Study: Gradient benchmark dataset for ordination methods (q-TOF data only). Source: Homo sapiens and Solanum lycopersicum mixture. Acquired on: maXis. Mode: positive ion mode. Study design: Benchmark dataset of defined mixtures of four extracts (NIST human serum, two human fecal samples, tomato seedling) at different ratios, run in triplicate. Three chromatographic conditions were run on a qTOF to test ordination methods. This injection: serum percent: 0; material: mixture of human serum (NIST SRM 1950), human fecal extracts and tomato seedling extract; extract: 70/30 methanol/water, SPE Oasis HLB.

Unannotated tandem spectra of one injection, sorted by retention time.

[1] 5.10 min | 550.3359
mz:
133.0980,147.1153,165.0892,176.0303,180.1018,187.1440,201.1614,228.9787,236.0875,257.1600,299.1787,300.1789,339.2736,397.2708,453.1876,492.3180,494.0033,514.2919,522.3072,530.2650,532.2178,532.3054,533.3036,534.3177,547.3509,548.2706,548.3407,548.3982
height:
5,8,5,4,5,4,6,6,7,6,5,7,5,9,5,6,6,5,4,5,6,100,42,8,6,14,6,5

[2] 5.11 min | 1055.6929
mz:
97.0291,141.0550,155.0687,171.1002,182.0974,201.1216,213.1637,229.1414,300.9560,313.2694,321.2564,322.2516,339.2748,459.3388,492.2271,492.3109,493.3140,494.3176,508.3138,510.3201,511.3241,528.2767,528.3314,529.3344,531.2700,550.3141,573.3071,617.2500
height:
3,3,9,2,3,3,3,3,3,4,4,8,12,3,3,100,36,8,3,25,13,4,26,7,2,5,3,3

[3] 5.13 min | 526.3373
mz:
119.0833,135.1156,147.1156,154.0482,159.1142,161.1328,173.1336,189.1611,199.1456,201.1618,203.1410,211.1491,213.1635,215.1808,218.0840,229.1580,231.1766,236.0888,257.1893,276.1246,296.2102,321.2563,322.1902,337.2564,339.2673,355.2677,492.3090,493.3125
height:
15,23,33,24,26,21,19,17,21,16,22,15,29,36,24,26,19,66,19,15,35,16,29,30,45,26,100,27

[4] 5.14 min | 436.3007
mz:
95.0839,98.9824,107.0857,109.0996,110.0972,121.1033,135.1162,145.1025,147.1115,155.0083,161.1298,163.0750,173.0186,189.1640,201.1602,253.1962,255.2074,256.2092,264.2683,265.2707,266.2835,282.2789,283.2805,352.2459,362.2484,375.2392,418.2943,419.2733
height:
6,6,4,6,8,3,3,4,4,9,3,3,3,3,4,2,3,5,100,17,3,29,8,5,13,2,4,3

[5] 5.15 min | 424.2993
mz:
107.0774,108.0456,126.0561,133.0989,135.0762,145.0986,149.0977,155.0073,163.1501,165.0900,173.1346,175.1159,189.1565,199.1448,201.1673,205.1164,215.1791,232.0996,252.2686,253.2697,256.2587,270.2814,291.1293,322.3114,346.3082,350.2341,355.2233,385.3409
height:
3,4,5,3,3,3,5,3,3,9,3,4,3,4,4,5,3,3,100,13,4,19,3,8,3,3,4,4

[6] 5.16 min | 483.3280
mz:
85.0873,109.1007,125.0836,135.1162,137.1384,149.0927,151.0768,161.1328,164.9256,165.0909,166.0923,187.1462,192.1016,200.1599,203.1073,205.1946,219.1389,233.1489,246.1666,270.1207,306.2654,324.2999,325.2905,333.2361,334.2409,337.2662,339.2814,481.3307
height:
17,17,17,22,18,17,29,27,17,75,45,23,21,17,16,17,25,21,17,18,17,18,20,100,30,25,21,27

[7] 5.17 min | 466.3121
mz:
95.0840,97.0638,97.0973,98.9839,109.0995,121.1003,135.0765,135.1161,137.0582,149.0945,150.1031,151.0765,151.1441,155.0113,159.1134,163.1487,165.0910,173.1266,177.0880,177.1608,191.1095,192.1092,205.1224,219.1366,233.2312,294.2775,325.2731,326.2758
height:
3,6,3,6,6,6,3,5,4,4,3,47,3,5,3,3,3,4,4,3,21,4,13,6,5,5,100,17

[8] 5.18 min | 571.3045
mz:
99.0471,135.0413,182.0854,184.0724,201.0537,202.0586,205.0366,209.0805,222.1508,286.1437,287.1437,313.2738,337.1977,343.9723,380.2959,455.1822,473.2098,569.2520,569.3379,569.3738
height:
4,8,4,13,98,9,5,8,4,100,17,9,7,6,5,5,5,4,6,5

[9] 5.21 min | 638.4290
mz:
116.0468,134.0593,135.0621,145.0993,147.1226,152.0699,153.0708,213.1299,213.1535,227.1444,231.1376,451.3095,469.3293,487.3391,636.4713
height:
4,100,14,3,4,67,7,3,3,2,3,2,5,3,2

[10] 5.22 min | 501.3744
mz:
121.1037,126.0866,141.0963,156.0760,187.0365,197.9879,203.0686,335.2552,337.2644,349.2845,361.2824,376.1960,457.2359,465.3787,499.3341,499.3809
height:
15,13,12,16,12,14,28,17,36,11,11,12,13,11,100,33

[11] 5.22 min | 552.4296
mz:
109.0995,151.0756,165.0918,166.0930,167.0700,175.0738,177.0907,187.1166,189.0912,191.1081,197.0636,203.1091,205.1230,211.0441,217.1230,411.3239,425.3461,426.3498,442.3668,443.3673,457.3156,475.3253,516.3840,517.3893,518.4014,534.3984,535.4045,536.4038
height:
7,12,80,13,19,11,7,7,9,7,7,9,8,9,13,10,9,7,19,10,22,8,100,55,10,31,18,8

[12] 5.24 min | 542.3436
mz:
104.1069,105.1100,121.1004,146.9808,163.1471,184.0712,337.2043,337.2746,338.2775,439.2254,473.1889,483.2474,484.2507,485.2480,502.3270
height:
33,3,2,25,2,5,2,14,4,2,3,100,30,4,3

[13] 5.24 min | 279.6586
mz:
77.0400,95.0781,104.1062,105.0700,112.9920,118.9219,125.0001,131.0004,136.9315,149.0138,154.9385,162.9489,167.0254,171.0199,172.9501,180.9562,181.0194,184.0726,185.0770,190.9626,198.9697,203.9379,216.9792,218.1893,218.9992,228.9800,240.0298,258.0461
height:
5,6,46,6,14,7,37,31,18,10,7,20,20,6,33,11,11,100,8,80,46,8,65,7,7,16,6,10

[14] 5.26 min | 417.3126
mz:
97.1016,106.0495,107.0848,109.0976,116.0334,121.1010,123.1148,135.1152,139.1111,143.0423,145.0602,146.0623,149.1311,151.1508,153.1259,161.1321,163.0693,163.1476,219.2088,237.2211,238.2235,255.2093,266.2461,267.2520,273.2209,284.2549,312.2513,381.2730
height:
6,52,5,9,33,12,4,16,5,5,100,5,6,4,5,7,9,4,18,51,7,6,36,6,7,4,5,7

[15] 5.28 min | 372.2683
mz:
103.0531,123.0426,131.0485,131.0856,133.0623,137.0228,145.0648,145.0942,147.0426,147.0809,149.0595,149.0987,158.0669,159.0781,161.0600,163.0767,171.1157,173.0587,175.0754,177.1261,185.0989,189.0859,189.1245,240.2663,247.9329,250.2126,253.1549,271.1690
height:
24,100,76,10,12,36,15,16,15,23,72,12,10,14,24,30,12,18,13,12,10,10,10,23,11,19,9,16

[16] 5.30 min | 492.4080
mz:
85.0272,95.0815,104.1058,105.1078,107.0500,119.0838,123.1175,130.0444,131.0831,132.1017,133.1024,153.0444,155.0093,160.0375,161.0960,165.0909,166.0956,173.1345,179.0531,179.0694,184.0771,196.0577,201.1598,206.1241,241.0670,372.2418,476.2782,490.3568
height:
5,3,100,10,3,4,5,3,6,40,6,4,5,3,3,21,11,3,5,5,3,13,3,3,3,4,3,4

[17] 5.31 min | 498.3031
mz:
88.0401,98.9839,106.0440,123.1165,144.0778,147.1180,155.0080,159.1145,165.0927,173.0197,179.0700,239.2407,261.0986,313.2729,314.2791,325.2739,326.2719,327.2667,336.2987,337.1810,337.2701,348.2947,393.2347,407.1830,461.2363,483.3337,495.2990,495.3383
height:
5,12,8,4,6,2,13,2,9,9,3,7,3,100,19,10,12,5,2,3,9,2,4,3,3,3,3,3

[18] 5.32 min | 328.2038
mz:
103.0546,104.0561,117.0647,121.0984,131.0484,132.0479,137.0941,152.1037,153.1122,161.0587,162.0605,167.1423,197.0986,199.0667,247.1589
height:
36,9,2,2,100,9,3,3,4,16,3,3,5,2,2

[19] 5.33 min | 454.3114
mz:
95.0843,98.9821,109.0994,123.1163,135.0798,155.0102,175.1109,201.1645,239.2392,257.2462,282.2783,313.2733,314.2761,315.2799
height:
5,9,4,2,3,25,3,2,4,10,8,100,22,2

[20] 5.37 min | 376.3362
mz:
107.0858,109.1009,119.0863,121.1007,133.0975,135.1164,145.1018,147.1148,149.1331,159.1177,161.1314,163.1100,163.1490,173.1313,177.1278,187.1481,189.1616,191.1459,201.1637,203.1791,213.1638,217.1942,219.1724,231.1720,241.1992,323.2751,341.2775,358.3088
height:
41,43,29,38,26,40,23,36,31,33,23,24,48,27,100,24,24,26,23,23,28,23,23,18,18,33,36,38

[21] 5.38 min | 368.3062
mz:
109.1028,126.0677,172.9548,184.9450,191.1386,215.1777,226.2522,227.2591,271.9298,275.1569,310.2698,322.2823,366.2289,366.2951
height:
8,6,5,6,7,7,100,13,6,8,9,10,6,6

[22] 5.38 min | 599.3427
mz:
95.0812,109.0986,111.0819,121.1001,135.1145,155.0099,173.0228,175.1485,203.0744,247.2391,261.0367,265.2505,317.0602,335.0693,339.2905,340.2948,341.2922,476.3170
height:
2,3,2,4,4,15,3,2,2,4,5,6,2,3,100,21,3,2

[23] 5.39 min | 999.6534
mz:
173.1332,175.1458,187.1485,189.1626,191.1423,191.1788,199.1457,201.1615,203.1438,203.1764,235.1336,391.2980,393.3154,409.3036,411.3245,419.2924,420.3030,435.2892,437.3065,438.3087,439.3173,453.2987,455.3158,465.3013,481.2926,482.2948,483.3093,499.3070
height:
18,16,55,19,11,49,12,36,12,22,56,31,14,15,15,14,11,22,100,29,24,36,30,16,45,13,12,11

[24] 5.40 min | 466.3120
mz:
93.0680,98.9856,124.9984,135.1163,149.1330,151.0767,152.0793,155.0091,159.1160,173.0195,191.1059,198.0480,201.1665,233.2307,251.2337,275.1516,294.2776,295.2822,325.2740,326.2761,327.2738
height:
2,3,2,8,4,15,4,6,3,2,7,2,3,3,3,8,12,4,100,18,3

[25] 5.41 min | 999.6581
mz:
173.1319,175.1483,185.1295,187.1467,189.1643,191.1434,191.1796,199.1467,201.1628,202.1675,203.1792,217.1594,235.1331,247.1698,391.2990,392.3034,409.3094,419.2954,435.2903,437.3041,438.3099,439.3196,453.3006,455.3156,456.3163,465.2950,481.2932,483.3107
height:
20,16,9,38,22,15,13,9,47,10,21,10,71,15,36,10,26,20,28,100,27,13,29,31,12,14,36,10

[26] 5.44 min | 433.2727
mz:
86.0977,95.0865,109.0765,115.0610,119.0853,121.0973,131.0867,135.0802,147.1167,151.0761,161.1315,165.0886,171.1197,175.1104,176.1161,187.1454,189.1212,199.1476,203.1039,213.1637,255.2031,271.0625,331.2237,332.2267,355.2208,356.2271,373.2342,397.3163
height:
38,22,38,21,25,25,37,35,22,21,57,30,35,57,22,50,25,26,23,27,33,22,100,31,66,31,63,23

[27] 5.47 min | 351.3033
mz:
98.9752,105.0713,128.9829,135.1142,147.1203,158.9986,177.0064,177.1302,199.1495,243.0576,265.2622,293.1385,309.2946,333.2434,349.2259
height:
50,44,34,33,37,29,96,33,31,29,71,30,100,29,33

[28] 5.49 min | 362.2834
mz:
86.0954,107.0452,112.0750,123.0234,123.0434,124.0460,156.1410,173.0920,231.1725,277.1808,337.2032,360.2841
height:
37,16,17,22,100,16,13,13,12,14,15,12

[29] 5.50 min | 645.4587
mz:
203.0522,204.0530,205.0590,307.1579,323.1871,349.2360,465.3004,465.3694,466.3738,467.3849,643.3687
height:
100,7,2,2,2,3,2,42,17,3,3

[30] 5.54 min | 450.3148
mz:
95.0818,98.9839,109.1013,131.0864,149.0963,151.0748,155.0121,159.1195,161.1305,164.0851,165.0889,166.0933,169.0527,172.9474,173.1308,189.1257,190.9695,203.1493,228.9754,278.2838,279.2862,282.2825,296.2950,297.2888,313.2723,348.3288,432.2757,448.3545
height:
4,8,6,4,21,4,10,10,5,4,28,5,6,3,5,21,4,7,10,100,24,10,17,4,68,5,4,4

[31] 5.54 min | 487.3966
mz:
93.0691,119.0847,123.0422,123.1161,147.1127,155.0115,161.1300,173.0207,184.0748,196.0625,242.9755,271.9840,273.9870,313.2751,314.2776,344.3025,415.3071,449.1918,472.3157,485.3215
height:
17,16,15,25,16,20,17,17,44,26,16,20,17,100,85,17,16,33,18,34

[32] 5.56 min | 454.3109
mz:
155.0099,239.2362,282.2787,283.2822,313.2733,314.2763,315.2792
height:
3,3,19,4,100,20,2

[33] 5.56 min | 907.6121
mz:
216.0634,282.2796,313.2730,314.2762,393.2380,436.2816,437.2842,454.2920,455.2955,456.2964
height:
5,7,100,20,10,26,6,75,18,3

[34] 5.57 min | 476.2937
mz:
109.1005,120.9661,165.0912,166.0941,172.9494,176.9905,190.9646,195.0026,205.1232,228.9778,246.9889,256.2133,308.9420,313.2734,314.2746,326.9483,353.2666,354.2671,364.9719,413.3246,415.2234,416.2267,431.1855,433.2333,434.2343,435.2433,449.1989,467.2101
height:
3,5,39,4,3,3,7,22,3,4,4,3,8,64,12,3,8,3,3,5,15,3,4,100,19,3,11,7

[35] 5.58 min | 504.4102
mz:
104.1063,105.1109,106.1112,132.1006,147.0766,194.9986,268.3040,370.3059,408.2555,426.2578,486.3775,487.4104,501.3053,501.3537,502.3540
height:
100,7,3,42,2,3,6,3,3,3,4,2,2,21,13

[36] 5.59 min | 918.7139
mz:
216.0624,239.2388,282.2831,283.2820,313.2731,314.2775,393.2401,436.2828,437.2847,454.2928,455.2959,476.2832
height:
6,2,4,2,100,20,9,21,4,58,13,3

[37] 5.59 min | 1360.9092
mz:
141.0519,155.0718,173.0820,199.0966,213.1071,217.1041,282.2742,313.1381,313.2725,314.2757,436.2828,437.2828,454.2921,455.2939,456.3005,830.0607,946.5382
height:
3,7,2,3,2,2,3,2,34,7,17,6,100,20,4,2,2

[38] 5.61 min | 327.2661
mz:
79.0555,81.0689,91.0531,92.0610,93.0681,94.0722,95.0846,96.0855,97.0652,105.0674,106.0718,107.0846,109.0999,110.1048,119.0857,121.0811,121.1013,133.0993,135.0417,135.1160,145.0978,147.1156,149.1282,150.1362,175.1511,249.2188,267.1608,285.1780
height:
8,16,52,4,34,7,100,7,8,15,6,47,38,4,16,5,17,13,9,21,6,8,5,4,4,6,4,3

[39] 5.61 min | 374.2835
mz:
95.0839,105.0681,107.0483,107.0840,119.0866,123.0426,124.0460,131.0481,137.0595,145.0638,145.1005,147.0777,149.0599,161.1321,163.0749,177.0885,301.1799
height:
3,3,7,3,2,100,9,3,6,6,2,3,8,3,18,3,8

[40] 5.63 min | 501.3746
mz:
98.9853,104.1067,106.1126,129.1028,132.1008,146.0518,149.1289,169.0948,184.0710,185.0778,186.0781,195.0072,203.0656,236.1023,306.1672,335.2599,337.2706,338.2672,339.2777,455.3138,459.3580,469.3197,469.3800,483.3494,484.2877,498.3259,499.3477
height:
12,39,14,14,11,9,12,10,52,49,28,9,86,11,10,30,76,20,8,9,10,9,9,16,9,39,100

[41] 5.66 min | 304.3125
mz:
83.0868,91.0531,92.0535,95.0843,105.0699,107.0848,119.0721,121.1003,131.0817,133.1012,135.1158,136.9269,145.0990,147.1162,159.1173,161.1353,171.1175,174.1381,175.1512,177.1277,190.9599,212.2361,213.2416,230.1994,249.1524
height:
2,60,3,5,5,5,3,7,3,8,3,3,3,3,4,3,2,3,4,3,4,100,18,2,3

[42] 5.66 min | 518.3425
mz:
86.0953,104.1056,137.0484,146.9813,156.1362,184.0736,313.2727,314.2763,318.0518,415.2181,459.2475,460.2505,461.2528,478.3296,518.3494
height:
3,26,2,22,6,5,28,8,3,4,100,26,4,4,7

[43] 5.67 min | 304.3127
mz:
91.0539,92.0563,93.0684,105.0680,107.0846,121.0928,133.1019,145.0899,145.1025,147.1128,154.9387,161.1341,172.9530,173.1272,189.1668,190.9634,201.1626,212.2377,213.2403,228.9764,229.1937,246.9837
height:
43,7,3,3,4,2,3,3,3,4,3,3,4,2,2,5,2,100,13,2,2,2

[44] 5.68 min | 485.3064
mz:
95.0848,98.9826,109.0992,155.0101,173.0221,239.2368,257.2478,313.2729,314.2767,315.2796
height:
2,9,3,7,5,4,2,100,20,3

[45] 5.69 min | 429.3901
mz:
106.0492,109.0994,121.0988,145.0599,149.0955,150.0975,163.1106,174.1015,175.1116,176.1163,177.0895,188.1192,189.1269,190.1300,203.1418,411.3754,427.2783
height:
4,2,4,4,100,12,2,5,16,3,7,3,71,11,13,2,5

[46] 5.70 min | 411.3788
mz:
91.0524,109.1010,121.0643,121.0988,131.0869,145.1003,149.0652,149.0955,150.0990,157.0995,159.1191,160.0849,171.1190,173.0956,174.1055,175.1098,175.1446,176.1166,177.0936,181.1235,185.1321,188.1235,189.1274,190.1306,203.1428,251.1739,269.1857,409.3391
height:
3,5,3,3,2,3,2,75,6,5,2,5,3,3,11,37,4,4,3,3,2,4,100,14,19,4,3,3

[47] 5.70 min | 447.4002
mz:
121.0988,149.0951,150.0995,163.1126,174.1033,175.1110,176.1143,189.1266,190.1311,203.1422,411.3637,412.3683,437.1956
height:
3,100,16,5,11,15,3,73,16,19,6,2,2

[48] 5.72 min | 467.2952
mz:
95.0818,97.1002,98.9859,109.1022,125.0904,149.0962,150.0988,155.0115,159.1126,161.1360,163.1117,174.1057,175.1108,189.1262,190.1309,191.1006,191.1306,199.1444,203.1432,204.1483,211.0347,313.2727,314.2789,355.2928,411.3564,448.3113,465.3121
height:
2,4,6,3,3,95,8,24,5,3,3,4,9,100,20,4,3,2,11,3,2,32,7,2,5,3,3

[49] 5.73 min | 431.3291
mz:
106.0479,109.0992,116.0332,121.0983,135.0783,135.1140,137.0600,145.0598,149.0959,150.0966,151.1095,161.1303,165.0945,174.1056,175.1127,189.1279,190.1304,199.1461,203.1432,213.1645,217.1573,255.2106,273.2184,280.2644,323.2710,355.2301,373.2343,397.3142
height:
15,8,8,9,6,7,6,27,100,10,8,6,7,11,18,62,13,9,11,8,8,12,14,10,6,6,7,9

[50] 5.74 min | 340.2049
mz:
84.0811,93.0705,95.0872,103.0533,104.0575,109.0612,112.0742,113.0773,124.1108,128.0581,130.9958,131.0495,135.0426,136.0484,138.0908,152.0829,161.0603,164.1072,165.1074,178.1241,179.1322,192.1382,212.1002,215.1136,223.1611,238.8832
height:
8,5,5,29,5,4,66,8,5,6,4,100,4,5,17,4,19,39,6,11,57,5,4,4,4,4

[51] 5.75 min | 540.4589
mz:
84.0840,86.0971,109.0994,121.0950,128.1048,129.1023,130.0846,256.2606,289.1578,305.2206,322.3109,323.3121,343.2280,367.0280,367.3304,368.3380,385.3407,386.3038,386.3414,483.2420,498.4114,537.3210
height:
12,7,6,7,28,6,44,10,7,6,64,22,6,6,28,7,100,6,17,6,6,6
